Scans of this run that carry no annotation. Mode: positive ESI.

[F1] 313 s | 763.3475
1. (264.133,62)
2. (278.159,124)
3. (343.164,50)
4. (445.054,55)
5. (445.291,100)
6. (446.299,93)
7. (463.306,152)
8. (508.294,70)
9. (519.334,50)
10. (536.343,65)
11. (537.341,999)
12. (538.343,368)
13. (569.923,57)
14. (579.354,82)
15. (666.404,76)
16. (734.321,51)
17. (745.341,232)
18. (746.345,117)

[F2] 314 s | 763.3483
1. (184.129,68)
2. (250.113,78)
3. (262.976,69)
4. (278.151,89)
5. (445.296,374)
6. (463.314,138)
7. (464.309,72)
8. (500.770,62)
9. (519.324,144)
10. (537.344,999)
11. (538.343,442)
12. (538.851,63)
13. (575.882,60)
14. (579.348,82)
15. (665.392,72)
16. (745.341,197)
17. (746.337,121)
18. (763.352,318)

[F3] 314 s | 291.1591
1. (130.031,127)
2. (144.064,153)
3. (150.095,124)
4. (183.076,135)
5. (196.085,114)
6. (219.126,168)
7. (220.078,119)
8. (222.963,114)
9. (235.096,241)
10. (245.083,127)
11. (248.107,344)
12. (251.082,124)
13. (257.200,140)
14. (262.112,140)
15. (274.143,137)
16. (274.248,116)
17. (289.138,122)
18. (291.162,999)

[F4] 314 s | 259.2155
1. (98.972,123)
2. (98.990,195)
3. (132.069,414)
4. (133.073,115)
5. (145.078,357)
6. (158.090,115)
7. (159.101,115)
8. (173.107,140)
9. (177.009,178)
10. (183.089,126)
11. (199.126,110)
12. (229.137,112)
13. (229.179,148)
14. (229.208,143)
15. (243.154,143)
16. (244.152,129)
17. (257.184,126)
18. (259.216,999)

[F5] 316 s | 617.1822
1. (267.941,147)
2. (290.012,179)
3. (290.930,169)
4. (309.956,214)
5. (311.948,162)
6. (320.091,609)
7. (321.096,319)
8. (331.963,191)
9. (349.962,189)
10. (393.965,272)
11. (413.982,255)
12. (415.972,248)
13. (455.984,351)
14. (457.984,282)
15. (475.992,292)
16. (477.989,577)
17. (540.005,999)
18. (558.016,231)

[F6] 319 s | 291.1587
1. (105.078,106)
2. (128.954,106)
3. (131.063,99)
4. (132.066,104)
5. (132.954,104)
6. (141.004,116)
7. (141.127,99)
8. (208.962,140)
9. (235.101,116)
10. (245.081,143)
11. (247.101,116)
12. (248.110,334)
13. (249.110,165)
14. (256.968,116)
15. (262.119,119)
16. (274.129,126)
17. (275.135,109)
18. (291.160,999)

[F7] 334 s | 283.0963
1. (98.978,87)
2. (107.087,76)
3. (132.069,132)
4. (145.102,84)
5. (166.923,71)
6. (171.057,93)
7. (177.115,80)
8. (191.022,93)
9. (216.915,97)
10. (222.154,125)
11. (236.119,69)
12. (239.951,106)
13. (240.977,106)
14. (244.270,61)
15. (247.181,93)
16. (249.098,93)
17. (281.148,82)
18. (283.099,999)

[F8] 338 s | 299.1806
1. (132.068,180)
2. (155.109,166)
3. (161.092,163)
4. (171.088,140)
5. (172.149,143)
6. (179.126,156)
7. (208.991,150)
8. (210.988,143)
9. (234.764,163)
10. (246.766,166)
11. (258.970,160)
12. (263.160,163)
13. (269.073,170)
14. (271.101,386)
15. (275.095,140)
16. (277.323,170)
17. (281.093,150)
18. (299.181,999)

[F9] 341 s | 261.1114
1. (98.976,54)
2. (105.071,32)
3. (109.061,31)
4. (127.044,30)
5. (130.038,73)
6. (131.053,32)
7. (133.074,51)
8. (137.100,35)
9. (143.062,374)
10. (144.063,44)
11. (159.001,40)
12. (175.109,30)
13. (193.087,31)
14. (201.140,34)
15. (220.081,45)
16. (223.121,34)
17. (246.094,42)
18. (261.115,999)

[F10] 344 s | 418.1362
1. (213.087,40)
2. (245.076,44)
3. (300.092,108)
4. (373.121,999)
5. (374.123,444)
6. (375.133,163)
7. (400.922,40)
8. (401.118,474)
9. (402.119,306)
10. (403.126,49)
11. (418.142,216)

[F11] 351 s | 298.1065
1. (132.998,482)
2. (185.102,518)
3. (198.991,842)
4. (200.098,542)
5. (201.112,518)
6. (204.923,482)
7. (208.995,999)
8. (210.002,602)
9. (226.897,566)
10. (233.903,518)
11. (234.758,566)
12. (244.074,662)
13. (253.170,530)
14. (258.133,530)
15. (271.100,578)
16. (272.106,506)
17. (283.209,506)
18. (291.199,626)

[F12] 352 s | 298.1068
1. (68.931,64)
2. (77.068,50)
3. (107.087,71)
4. (111.041,73)
5. (130.912,64)
6. (150.137,66)
7. (171.104,64)
8. (177.123,52)
9. (177.170,54)
10. (187.080,52)
11. (198.992,130)
12. (209.992,74)
13. (223.041,54)
14. (239.120,69)
15. (253.942,63)
16. (271.100,57)
17. (272.109,82)
18. (298.109,999)

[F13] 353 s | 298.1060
1. (100.968,70)
2. (121.099,77)
3. (123.083,75)
4. (131.090,59)
5. (157.149,68)
6. (162.088,65)
7. (168.058,73)
8. (181.988,65)
9. (185.016,73)
10. (187.077,66)
11. (198.044,63)
12. (200.995,84)
13. (210.995,77)
14. (215.106,97)
15. (247.181,70)
16. (277.939,77)
17. (281.083,69)
18. (298.109,999)

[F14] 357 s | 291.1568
1. (132.068,299)
2. (133.071,267)
3. (145.102,289)
4. (161.135,256)
5. (201.047,262)
6. (208.109,240)
7. (235.090,353)
8. (235.115,240)
9. (241.104,299)
10. (247.105,385)
11. (247.131,272)
12. (248.105,898)
13. (249.107,518)
14. (249.136,272)
15. (265.141,278)
16. (272.114,246)
17. (273.115,999)
18. (289.146,283)

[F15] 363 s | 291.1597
1. (98.976,96)
2. (133.074,117)
3. (133.090,103)
4. (140.966,115)
5. (157.076,117)
6. (161.074,111)
7. (168.928,113)
8. (186.936,103)
9. (201.959,128)
10. (236.101,111)
11. (236.146,111)
12. (243.084,101)
13. (248.109,350)
14. (250.104,98)
15. (251.117,111)
16. (274.147,96)
17. (288.244,96)
18. (291.161,999)

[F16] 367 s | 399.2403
1. (104.996,440)
2. (117.960,381)
3. (129.074,364)
4. (129.993,389)
5. (163.089,466)
6. (167.003,347)
7. (174.116,440)
8. (178.135,364)
9. (183.114,389)
10. (243.156,364)
11. (275.970,364)
12. (285.106,356)
13. (334.239,356)
14. (348.998,398)
15. (362.008,372)
16. (375.274,415)
17. (378.036,939)
18. (388.029,999)

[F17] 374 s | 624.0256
1. (477.987,54)
2. (540.003,137)
3. (622.028,999)

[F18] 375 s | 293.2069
1. (123.119,133)
2. (129.990,86)
3. (130.965,86)
4. (163.067,125)
5. (178.927,138)
6. (199.109,130)
7. (235.096,89)
8. (247.102,113)
9. (247.911,111)
10. (248.103,389)
11. (249.106,190)
12. (256.965,118)
13. (262.148,89)
14. (276.129,96)
15. (277.135,89)
16. (290.859,118)
17. (291.160,999)
18. (293.208,209)

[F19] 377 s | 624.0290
1. (393.970,47)
2. (477.989,59)
3. (540.005,137)
4. (558.014,59)
5. (622.029,999)

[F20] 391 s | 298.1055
1. (98.980,733)
2. (103.872,544)
3. (123.079,544)
4. (141.075,506)
5. (170.080,519)
6. (171.080,645)
7. (171.963,582)
8. (198.991,607)
9. (200.003,999)
10. (200.999,569)
11. (208.992,544)
12. (233.900,544)
13. (235.908,582)
14. (249.108,594)
15. (256.965,620)
16. (271.102,506)
17. (281.081,999)
18. (283.289,759)

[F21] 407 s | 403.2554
1. (114.130,89)
2. (131.061,138)
3. (132.069,144)
4. (133.075,137)
5. (145.078,150)
6. (158.085,217)
7. (159.059,159)
8. (172.098,113)
9. (201.139,999)
10. (202.147,127)
11. (255.152,168)
12. (256.156,130)
13. (283.273,205)
14. (287.179,353)
15. (288.181,102)
16. (323.107,87)
17. (323.156,327)
18. (378.042,105)

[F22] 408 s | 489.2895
1. (104.991,76)
2. (159.056,230)
3. (161.016,77)
4. (172.981,110)
5. (186.857,77)
6. (187.085,99)
7. (189.043,76)
8. (210.988,81)
9. (227.158,84)
10. (255.150,431)
11. (257.960,70)
12. (287.176,999)
13. (288.182,165)
14. (323.160,117)
15. (324.179,73)
16. (340.022,71)
17. (465.050,109)
18. (489.296,73)

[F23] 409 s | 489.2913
1. (132.073,141)
2. (159.057,314)
3. (159.087,114)
4. (172.989,124)
5. (212.055,160)
6. (227.152,170)
7. (237.147,131)
8. (255.150,661)
9. (262.909,114)
10. (275.208,126)
11. (278.908,156)
12. (282.036,151)
13. (287.178,999)
14. (288.182,613)
15. (365.189,126)
16. (373.125,124)
17. (466.056,117)
18. (487.375,134)

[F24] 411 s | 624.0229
1. (477.991,78)
2. (540.005,145)
3. (558.013,50)
4. (622.030,999)

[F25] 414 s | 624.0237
1. (393.974,43)
2. (475.994,42)
3. (477.992,62)
4. (540.004,149)
5. (622.029,999)

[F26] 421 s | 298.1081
1. (98.974,99)
2. (105.076,105)
3. (123.119,115)
4. (131.083,120)
5. (151.113,120)
6. (159.119,112)
7. (160.122,115)
8. (183.076,117)
9. (198.993,273)
10. (220.932,130)
11. (232.970,150)
12. (258.993,120)
13. (271.097,112)
14. (272.080,102)
15. (274.977,138)
16. (280.122,115)
17. (296.226,150)
18. (298.111,999)

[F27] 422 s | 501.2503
1. (104.991,86)
2. (107.972,105)
3. (128.961,90)
4. (135.114,90)
5. (158.085,85)
6. (172.984,86)
7. (184.894,123)
8. (186.995,202)
9. (187.999,109)
10. (202.078,86)
11. (216.146,90)
12. (241.089,85)
13. (254.986,86)
14. (268.995,85)
15. (305.177,85)
16. (420.139,93)
17. (424.143,99)
18. (501.254,999)

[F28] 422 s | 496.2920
1. (104.992,180)
2. (107.053,154)
3. (141.067,301)
4. (147.075,116)
5. (149.061,240)
6. (159.078,430)
7. (160.083,304)
8. (163.113,130)
9. (201.088,999)
10. (201.138,126)
11. (219.099,282)
12. (219.176,119)
13. (257.125,130)
14. (262.987,233)
15. (330.169,121)
16. (367.160,176)
17. (425.319,126)
18. (453.121,119)

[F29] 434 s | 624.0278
1. (475.987,40)
2. (477.988,66)
3. (540.003,113)
4. (558.018,40)
5. (622.028,999)

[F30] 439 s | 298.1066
1. (98.970,302)
2. (103.061,302)
3. (108.085,275)
4. (133.062,402)
5. (185.002,235)
6. (198.991,999)
7. (200.982,275)
8. (208.988,342)
9. (215.100,255)
10. (236.883,275)
11. (250.113,295)
12. (253.179,248)
13. (256.962,261)
14. (257.070,295)
15. (265.174,275)
16. (271.095,590)
17. (292.986,288)
18. (295.743,261)

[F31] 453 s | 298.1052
1. (98.976,126)
2. (115.964,108)
3. (127.956,110)
4. (139.889,79)
5. (157.106,82)
6. (180.986,86)
7. (198.989,165)
8. (201.042,82)
9. (217.077,88)
10. (231.897,79)
11. (238.149,115)
12. (252.904,88)
13. (256.968,104)
14. (265.116,95)
15. (275.987,86)
16. (284.744,93)
17. (292.976,93)
18. (298.109,999)

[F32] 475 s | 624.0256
1. (413.975,41)
2. (477.987,46)
3. (540.008,171)
4. (622.029,999)

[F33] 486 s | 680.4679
1. (184.898,136)
2. (186.994,145)
3. (267.897,125)
4. (268.998,225)
5. (311.126,245)
6. (439.206,120)
7. (495.265,999)
8. (495.968,132)
9. (497.274,209)
10. (551.327,938)
11. (552.330,606)
12. (599.244,127)
13. (607.395,565)
14. (608.390,327)
15. (663.447,384)
16. (664.449,227)
17. (664.515,150)
18. (665.462,202)

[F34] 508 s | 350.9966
1. (57.946,71)
2. (86.899,79)
3. (104.992,999)
4. (175.030,66)
5. (184.890,171)
6. (184.970,79)
7. (185.882,99)
8. (186.996,675)
9. (187.992,60)
10. (209.143,60)
11. (226.888,77)
12. (268.999,88)
13. (269.988,77)
14. (272.930,109)
15. (281.798,96)
16. (323.944,92)
17. (327.040,99)
18. (349.073,84)

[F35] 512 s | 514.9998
1. (104.993,550)
2. (128.954,158)
3. (184.889,190)
4. (185.135,147)
5. (185.170,150)
6. (186.999,999)
7. (188.004,138)
8. (266.893,144)
9. (269.000,530)
10. (291.888,141)
11. (317.173,147)
12. (323.165,153)
13. (367.195,144)
14. (371.153,153)
15. (431.233,138)
16. (446.147,141)
17. (499.247,153)
18. (512.399,135)

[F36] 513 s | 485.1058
1. (104.993,481)
2. (149.040,490)
3. (172.982,462)
4. (186.997,999)
5. (207.035,500)
6. (223.064,546)
7. (225.043,722)
8. (225.064,546)
9. (226.105,472)
10. (227.043,712)
11. (278.895,509)
12. (280.918,490)
13. (281.047,574)
14. (285.031,777)
15. (291.909,546)
16. (301.057,490)
17. (320.279,555)
18. (465.044,601)

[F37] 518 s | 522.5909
1. (105.000,232)
2. (119.066,282)
3. (161.132,221)
4. (164.923,276)
5. (186.998,276)
6. (248.123,298)
7. (303.086,276)
8. (327.277,298)
9. (338.305,232)
10. (347.229,237)
11. (356.914,265)
12. (357.147,999)
13. (358.147,304)
14. (361.066,237)
15. (364.038,293)
16. (389.981,248)
17. (441.112,226)
18. (519.289,226)

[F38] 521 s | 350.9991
1. (91.932,160)
2. (104.993,790)
3. (105.995,166)
4. (184.800,186)
5. (184.892,206)
6. (185.894,140)
7. (186.884,137)
8. (186.998,999)
9. (187.997,121)
10. (216.178,137)
11. (222.139,127)
12. (268.997,294)
13. (271.152,160)
14. (293.153,124)
15. (327.025,108)
16. (328.902,137)
17. (349.177,150)
18. (349.296,140)

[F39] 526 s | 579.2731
1. (127.044,80)
2. (133.028,92)
3. (149.020,82)
4. (149.034,85)
5. (169.050,93)
6. (172.977,106)
7. (186.994,145)
8. (249.005,121)
9. (257.252,76)
10. (269.003,211)
11. (291.281,88)
12. (340.331,93)
13. (341.053,143)
14. (351.015,77)
15. (353.269,999)
16. (354.271,185)
17. (414.951,82)
18. (466.304,85)

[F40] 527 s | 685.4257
1. (104.995,116)
2. (266.900,77)
3. (314.240,69)
4. (345.024,118)
5. (364.893,56)
6. (369.985,55)
7. (495.271,55)
8. (496.264,85)
9. (553.342,75)
10. (601.259,533)
11. (602.265,309)
12. (603.268,166)
13. (603.331,69)
14. (604.244,77)
15. (609.397,56)
16. (623.237,77)
17. (665.462,71)
18. (685.436,999)

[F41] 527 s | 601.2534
1. (104.997,35)
2. (124.078,37)
3. (184.892,35)
4. (186.998,46)
5. (195.963,31)
6. (228.993,35)
7. (269.956,33)
8. (270.987,90)
9. (271.998,56)
10. (282.858,31)
11. (292.963,34)
12. (345.026,75)
13. (359.206,31)
14. (366.353,34)
15. (378.862,31)
16. (491.568,31)
17. (580.473,31)
18. (601.261,999)

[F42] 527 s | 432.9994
1. (52.959,98)
2. (91.971,103)
3. (104.990,999)
4. (105.993,103)
5. (128.952,82)
6. (129.984,84)
7. (186.999,640)
8. (217.109,98)
9. (236.135,94)
10. (266.984,82)
11. (268.996,270)
12. (269.032,94)
13. (270.001,82)
14. (280.961,96)
15. (303.166,87)
16. (312.913,96)
17. (416.203,89)
18. (430.321,84)

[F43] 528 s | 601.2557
1. (121.104,32)
2. (172.979,24)
3. (184.890,29)
4. (184.978,26)
5. (186.995,24)
6. (198.964,24)
7. (228.978,34)
8. (245.197,27)
9. (268.999,42)
10. (270.986,68)
11. (287.967,25)
12. (319.127,29)
13. (345.020,37)
14. (387.938,31)
15. (400.365,25)
16. (478.970,31)
17. (539.421,36)
18. (601.261,999)

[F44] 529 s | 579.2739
1. (77.893,80)
2. (104.994,81)
3. (133.028,78)
4. (184.891,111)
5. (186.997,238)
6. (230.992,113)
7. (249.007,138)
8. (269.002,121)
9. (282.273,139)
10. (282.313,99)
11. (294.036,86)
12. (341.049,89)
13. (353.270,999)
14. (354.272,241)
15. (395.277,116)
16. (481.305,102)
17. (504.775,85)
18. (506.797,89)

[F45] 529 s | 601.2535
1. (125.935,273)
2. (133.161,354)
3. (149.020,354)
4. (159.019,441)
5. (186.997,459)
6. (191.064,317)
7. (205.091,279)
8. (214.975,292)
9. (270.991,999)
10. (327.119,286)
11. (357.150,354)
12. (371.237,317)
13. (379.350,286)
14. (404.918,279)
15. (442.027,304)
16. (512.345,347)
17. (542.459,292)
18. (598.615,347)

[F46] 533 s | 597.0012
1. (104.992,380)
2. (128.957,188)
3. (175.036,185)
4. (184.886,452)
5. (186.901,174)
6. (187.001,460)
7. (213.221,167)
8. (243.004,198)
9. (266.895,292)
10. (268.999,999)
11. (270.016,230)
12. (311.013,181)
13. (316.303,191)
14. (336.961,181)
15. (345.885,171)
16. (348.988,167)
17. (432.907,167)
18. (495.216,167)

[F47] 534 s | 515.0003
1. (104.991,585)
2. (121.069,97)
3. (128.959,154)
4. (130.956,119)
5. (184.890,208)
6. (184.977,97)
7. (185.889,89)
8. (186.895,119)
9. (186.997,999)
10. (188.974,89)
11. (253.022,97)
12. (266.888,224)
13. (268.999,675)
14. (269.049,105)
15. (270.000,161)
16. (270.031,103)
17. (371.168,93)
18. (512.336,93)

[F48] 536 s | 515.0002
1. (57.086,78)
2. (104.990,288)
3. (182.831,73)
4. (184.888,228)
5. (186.997,999)
6. (189.979,82)
7. (201.098,71)
8. (224.875,77)
9. (226.260,80)
10. (257.099,71)
11. (266.887,73)
12. (268.950,87)
13. (268.997,464)
14. (430.304,78)
15. (433.221,94)
16. (435.231,85)
17. (446.415,112)
18. (513.446,85)

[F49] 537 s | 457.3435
1. (104.992,999)
2. (120.990,387)
3. (128.958,419)
4. (129.986,379)
5. (135.005,371)
6. (152.971,403)
7. (184.893,814)
8. (205.142,403)
9. (211.994,403)
10. (212.044,371)
11. (220.932,475)
12. (221.174,379)
13. (224.055,379)
14. (234.012,484)
15. (329.039,451)
16. (340.088,395)
17. (373.189,653)
18. (397.030,419)

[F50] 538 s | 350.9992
1. (73.985,89)
2. (82.946,76)
3. (104.992,999)
4. (105.016,94)
5. (105.997,94)
6. (111.868,79)
7. (149.135,117)
8. (164.073,93)
9. (176.095,102)
10. (184.889,385)
11. (184.978,100)
12. (185.899,96)
13. (186.997,708)
14. (188.004,77)
15. (213.235,79)
16. (224.871,79)
17. (269.002,81)
18. (327.026,83)

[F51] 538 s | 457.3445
1. (104.992,487)
2. (128.959,587)
3. (129.984,949)
4. (132.986,549)
5. (157.850,724)
6. (184.894,999)
7. (194.909,599)
8. (222.969,562)
9. (227.959,624)
10. (227.980,549)
11. (231.198,612)
12. (260.968,549)
13. (291.960,512)
14. (293.985,574)
15. (375.248,712)
16. (393.030,537)
17. (413.324,500)
18. (455.437,562)

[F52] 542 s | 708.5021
1. (187.007,110)
2. (228.983,261)
3. (268.998,172)
4. (371.160,101)
5. (392.984,119)
6. (439.204,192)
7. (440.202,128)
8. (495.266,793)
9. (496.268,277)
10. (497.276,190)
11. (551.328,999)
12. (552.331,580)
13. (607.389,779)
14. (608.390,453)
15. (609.405,179)
16. (663.455,662)
17. (664.456,699)
18. (665.459,131)

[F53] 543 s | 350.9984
1. (78.974,112)
2. (104.992,999)
3. (105.993,88)
4. (123.050,84)
5. (130.892,107)
6. (150.142,67)
7. (161.137,77)
8. (184.889,358)
9. (184.976,97)
10. (186.996,406)
11. (188.000,79)
12. (224.097,72)
13. (266.984,68)
14. (268.998,95)
15. (282.092,68)
16. (307.237,68)
17. (309.017,79)
18. (344.142,74)

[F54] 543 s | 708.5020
1. (228.987,165)
2. (269.000,143)
3. (382.038,69)
4. (439.208,200)
5. (440.208,101)
6. (460.971,74)
7. (467.781,74)
8. (495.266,999)
9. (496.269,376)
10. (551.329,947)
11. (552.331,409)
12. (607.391,660)
13. (607.926,73)
14. (608.398,317)
15. (608.467,87)
16. (663.453,855)
17. (664.454,264)
18. (665.466,116)

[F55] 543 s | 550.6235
1. (104.994,124)
2. (128.106,122)
3. (184.895,143)
4. (186.998,211)
5. (248.917,119)
6. (306.923,259)
7. (317.201,127)
8. (325.926,140)
9. (346.025,146)
10. (371.156,122)
11. (389.000,116)
12. (451.176,119)
13. (477.487,146)
14. (485.397,127)
15. (495.158,119)
16. (532.304,119)
17. (548.678,127)
18. (550.628,999)

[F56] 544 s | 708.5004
1. (228.983,177)
2. (268.999,117)
3. (411.922,70)
4. (412.023,78)
5. (434.298,77)
6. (439.204,190)
7. (495.269,764)
8. (496.268,287)
9. (551.329,748)
10. (552.336,323)
11. (553.347,127)
12. (607.393,999)
13. (608.392,437)
14. (609.396,95)
15. (663.455,691)
16. (664.460,341)
17. (665.459,146)
18. (706.488,75)

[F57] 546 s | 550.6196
1. (184.894,254)
2. (185.885,209)
3. (195.004,136)
4. (242.846,154)
5. (263.868,123)
6. (269.004,123)
7. (270.047,128)
8. (296.287,121)
9. (298.348,221)
10. (304.976,146)
11. (319.980,128)
12. (349.872,121)
13. (367.267,126)
14. (483.585,118)
15. (547.212,113)
16. (547.507,123)
17. (548.615,133)
18. (550.628,999)

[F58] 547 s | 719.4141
1. (184.886,202)
2. (186.917,219)
3. (186.998,219)
4. (211.991,202)
5. (228.986,999)
6. (229.954,202)
7. (254.981,223)
8. (268.995,350)
9. (306.053,228)
10. (311.000,206)
11. (332.932,206)
12. (346.777,237)
13. (362.871,237)
14. (390.893,364)
15. (392.992,294)
16. (406.291,210)
17. (441.227,250)
18. (473.194,280)

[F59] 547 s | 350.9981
1. (66.015,102)
2. (83.973,128)
3. (93.021,108)
4. (104.993,830)
5. (105.029,125)
6. (129.990,120)
7. (184.892,389)
8. (184.920,136)
9. (184.992,120)
10. (185.893,92)
11. (186.895,143)
12. (186.997,999)
13. (189.052,131)
14. (207.880,105)
15. (235.982,133)
16. (240.130,105)
17. (269.001,502)
18. (287.974,95)

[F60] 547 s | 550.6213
1. (104.992,724)
2. (120.962,736)
3. (123.111,649)
4. (184.887,562)
5. (186.999,574)
6. (222.965,549)
7. (244.951,712)
8. (280.958,574)
9. (281.281,612)
10. (298.355,999)
11. (348.943,549)
12. (365.026,549)
13. (369.022,562)
14. (389.278,761)
15. (403.351,562)
16. (487.173,637)
17. (547.342,574)
18. (548.515,787)

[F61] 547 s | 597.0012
1. (104.992,332)
2. (148.921,123)
3. (177.139,135)
4. (180.086,123)
5. (184.898,328)
6. (186.997,688)
7. (187.999,118)
8. (256.255,128)
9. (266.898,132)
10. (269.000,999)
11. (270.007,205)
12. (279.989,128)
13. (291.900,132)
14. (303.093,123)
15. (311.304,123)
16. (327.342,125)
17. (371.168,125)
18. (374.982,123)

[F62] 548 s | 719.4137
1. (148.090,37)
2. (161.027,35)
3. (186.994,46)
4. (209.181,36)
5. (228.987,153)
6. (246.922,36)
7. (268.999,43)
8. (270.005,39)
9. (303.973,32)
10. (370.198,52)
11. (425.061,33)
12. (441.252,48)
13. (472.893,33)
14. (474.210,44)
15. (475.206,39)
16. (704.497,40)
17. (717.104,34)
18. (719.423,999)

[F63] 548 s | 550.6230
1. (104.988,103)
2. (123.117,97)
3. (184.891,151)
4. (195.006,89)
5. (224.889,117)
6. (245.849,103)
7. (266.903,97)
8. (298.354,119)
9. (304.971,172)
10. (325.091,109)
11. (327.937,135)
12. (382.287,115)
13. (383.256,107)
14. (400.186,95)
15. (438.402,117)
16. (481.205,91)
17. (548.623,153)
18. (550.627,999)

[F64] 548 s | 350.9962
1. (62.011,71)
2. (104.992,999)
3. (105.994,66)
4. (126.979,82)
5. (179.065,77)
6. (184.891,380)
7. (186.108,80)
8. (186.892,77)
9. (186.996,535)
10. (188.003,136)
11. (269.003,294)
12. (269.028,71)
13. (275.139,80)
14. (277.138,87)
15. (291.926,75)
16. (327.033,111)
17. (349.188,94)
18. (349.229,87)

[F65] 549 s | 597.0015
1. (104.991,372)
2. (186.996,999)
3. (187.999,180)
4. (235.133,116)
5. (266.892,188)
6. (269.002,569)
7. (282.281,99)
8. (299.087,108)
9. (309.321,212)
10. (310.313,146)
11. (311.337,127)
12. (316.108,99)
13. (327.048,99)
14. (329.249,102)
15. (348.894,135)
16. (375.263,99)
17. (430.998,110)
18. (433.006,108)

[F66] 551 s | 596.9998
1. (104.996,246)
2. (184.886,429)
3. (186.998,999)
4. (187.998,138)
5. (266.893,360)
6. (268.999,760)
7. (270.001,215)
8. (289.160,132)
9. (309.322,143)
10. (310.312,191)
11. (310.344,127)
12. (324.930,122)
13. (386.190,119)
14. (430.893,167)
15. (501.213,127)
16. (525.359,151)
17. (594.505,119)
18. (595.407,125)

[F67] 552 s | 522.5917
1. (104.995,75)
2. (128.951,98)
3. (129.986,51)
4. (185.891,56)
5. (211.995,61)
6. (262.258,71)
7. (262.993,50)
8. (263.113,52)
9. (269.003,52)
10. (270.319,48)
11. (277.960,55)
12. (292.946,50)
13. (298.345,50)
14. (306.126,52)
15. (371.180,51)
16. (383.171,58)
17. (520.702,54)
18. (522.597,999)

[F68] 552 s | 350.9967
1. (53.075,61)
2. (54.059,75)
3. (104.992,999)
4. (135.006,63)
5. (184.890,456)
6. (185.892,73)
7. (186.892,65)
8. (186.997,676)
9. (207.877,75)
10. (210.189,73)
11. (240.133,61)
12. (267.183,66)
13. (267.898,80)
14. (268.996,245)
15. (286.179,56)
16. (307.206,66)
17. (349.177,61)
18. (349.287,60)

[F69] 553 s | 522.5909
1. (104.992,614)
2. (129.993,431)
3. (146.093,495)
4. (186.998,532)
5. (230.018,742)
6. (231.135,422)
7. (250.885,431)
8. (268.309,522)
9. (270.315,623)
10. (280.965,522)
11. (298.360,999)
12. (346.793,403)
13. (357.148,412)
14. (358.006,403)
15. (371.152,431)
16. (441.272,495)
17. (479.319,449)
18. (481.442,467)

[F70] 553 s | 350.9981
1. (104.968,71)
2. (104.994,999)
3. (142.943,46)
4. (151.968,44)
5. (164.921,54)
6. (174.124,64)
7. (184.889,405)
8. (184.976,48)
9. (185.891,57)
10. (186.995,738)
11. (187.995,68)
12. (226.883,52)
13. (249.913,80)
14. (253.047,67)
15. (269.006,147)
16. (269.042,49)
17. (279.172,53)
18. (328.034,61)

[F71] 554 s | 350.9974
1. (104.992,999)
2. (105.995,66)
3. (113.979,71)
4. (129.991,73)
5. (175.039,75)
6. (182.896,80)
7. (184.894,330)
8. (185.888,66)
9. (186.890,138)
10. (186.997,753)
11. (188.001,68)
12. (189.058,73)
13. (205.015,80)
14. (235.103,84)
15. (269.004,148)
16. (292.154,80)
17. (349.185,77)
18. (349.297,77)

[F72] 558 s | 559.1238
1. (149.045,476)
2. (207.040,621)
3. (223.061,517)
4. (224.072,947)
5. (225.059,697)
6. (226.044,482)
7. (228.985,755)
8. (255.254,453)
9. (266.999,488)
10. (270.003,528)
11. (283.052,708)
12. (286.015,592)
13. (287.005,511)
14. (299.065,674)
15. (300.075,424)
16. (301.065,534)
17. (343.021,500)
18. (357.069,999)

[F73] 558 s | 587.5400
1. (68.079,479)
2. (128.950,468)
3. (144.930,531)
4. (151.047,572)
5. (168.965,562)
6. (172.985,552)
7. (214.967,479)
8. (226.165,468)
9. (266.900,510)
10. (305.880,489)
11. (322.990,604)
12. (326.969,531)
13. (361.222,500)
14. (397.272,489)
15. (401.313,833)
16. (548.195,531)
17. (559.040,500)
18. (585.528,999)

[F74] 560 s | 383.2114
1. (58.046,69)
2. (104.995,122)
3. (123.082,70)
4. (135.008,72)
5. (148.001,77)
6. (152.098,91)
7. (156.077,89)
8. (163.113,86)
9. (184.886,84)
10. (187.002,65)
11. (207.096,70)
12. (217.083,64)
13. (283.712,65)
14. (301.215,999)
15. (301.266,88)
16. (302.211,213)
17. (338.346,86)
18. (368.198,77)

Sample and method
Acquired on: impact
Sample: method: injection 20 uL; extract: carbon solid-phase filter; material: sea surface water
Title: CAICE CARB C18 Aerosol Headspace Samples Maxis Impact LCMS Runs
